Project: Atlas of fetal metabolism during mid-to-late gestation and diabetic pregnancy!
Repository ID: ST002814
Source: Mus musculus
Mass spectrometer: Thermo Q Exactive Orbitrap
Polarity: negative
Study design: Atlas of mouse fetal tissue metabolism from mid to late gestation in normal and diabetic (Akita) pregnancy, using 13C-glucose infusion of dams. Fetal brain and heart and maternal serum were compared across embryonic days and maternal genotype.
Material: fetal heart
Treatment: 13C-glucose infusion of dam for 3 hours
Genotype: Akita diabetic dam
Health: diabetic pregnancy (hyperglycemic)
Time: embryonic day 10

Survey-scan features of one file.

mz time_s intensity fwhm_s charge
280.904 889 3.8e4 238 -
168.961 889 2.5e4 117 -
420.853 889 1.3e4 53 -
75.993 889 1.3e4 266 -
254.919 892 1.3e5 117 -
206.047 892 8.6e4 176 -
183.028 892 8.4e4 21 -
182.931 892 7.3e4 32 -
332.897 892 3.2e4 99 -
256.891 892 2.4e4 128 -
258.892 892 2.2e4 124 -
360.889 892 2.1e4 166 -
174.917 892 1.7e4 156 -
305.995 892 1.6e4 149 -
184.927 892 1.4e4 53 -
156.954 892 1.3e4 135 -
316.883 892 1.3e4 64 -
436.827 892 1.3e4 89 -
184.990 896 3.6e4 39 -
234.933 896 2.1e4 113 -
312.173 896 1.3e4 280 -
154.972 896 1.2e4 102 -
94.992 900 3.6e5 42 -
354.879 900 4.9e4 78 -
141.966 900 2.3e4 149 -
304.920 900 1.3e4 53 -
94.969 903 2.0e4 92 -
255.919 903 1.4e4 124 -
180.958 907 1.4e5 127 -
182.936 907 1.2e5 98 -
194.952 907 9.9e4 92 -
290.030 907 4.6e4 95 -
184.932 907 3.8e4 95 -
294.912 907 3.5e4 49 -
304.861 907 2.2e4 28 -
332.874 907 1.9e4 35 -
240.890 907 1.7e4 78 -
220.887 907 1.5e4 63 -
282.912 907 1.2e4 42 -
222.915 910 1.8e5 106 -
206.937 910 3.5e4 63 -
185.028 910 3.0e4 35 -
276.902 910 2.5e4 67 -
206.911 910 2.1e4 35 -
346.878 910 2.0e4 53 -
224.948 910 1.9e4 95 -
271.908 910 1.6e4 52 -
158.082 910 1.3e4 276 -
260.924 914 2.4e4 42 -
247.912 914 2.3e4 35 -
224.916 917 7.7e4 56 -
376.861 917 4.3e4 46 -
288.896 917 3.4e4 74 -
189.958 917 2.7e4 74 -
156.951 917 2.1e4 71 -
323.875 917 1.9e4 32 -
320.891 917 1.5e4 28 -
326.852 917 1.4e4 35 -
258.948 917 1.3e4 39 -
204.913 921 2.3e5 45 -
182.897 921 1.3e5 43 -
306.898 921 6.1e4 42 -
184.987 921 3.9e4 35 -
410.825 921 2.9e4 32 -
344.854 921 2.6e4 46 -
450.817 921 1.7e4 21 -
229.951 921 1.7e4 53 -
246.904 921 1.7e4 32 -
184.937 921 1.6e4 176 -
330.914 921 1.6e4 78 -
260.880 921 1.6e4 32 -
280.883 921 1.5e4 60 -
432.816 921 1.3e4 18 -
258.005 921 1.3e4 18 -
235.121 921 1.2e4 283 -
346.855 921 1.2e4 21 -
244.906 924 2.0e5 38 -
246.930 924 1.6e5 49 1
310.878 924 1.6e5 31 -
328.880 924 1.3e5 38 -
312.902 924 7.9e4 42 -
312.012 924 6.7e4 56 -
264.909 924 6.6e4 42 -
262.908 924 6.6e4 45 -
288.887 924 4.8e4 42 -
377.983 924 4.8e4 38 -
234.945 924 4.1e4 39 -
300.917 924 3.4e4 24 -
342.874 924 3.1e4 35 -
426.857 924 2.9e4 32 -
272.019 924 2.8e4 88 -
286.923 924 2.7e4 31 -
482.825 924 2.3e4 21 -
227.916 924 2.1e4 46 -
460.844 924 1.9e4 45 -
316.045 924 1.5e4 131 -
382.865 924 1.3e4 32 -
548.797 924 1.3e4 18 -
366.845 924 1.3e4 24 -
280.898 924 1.2e4 14 -
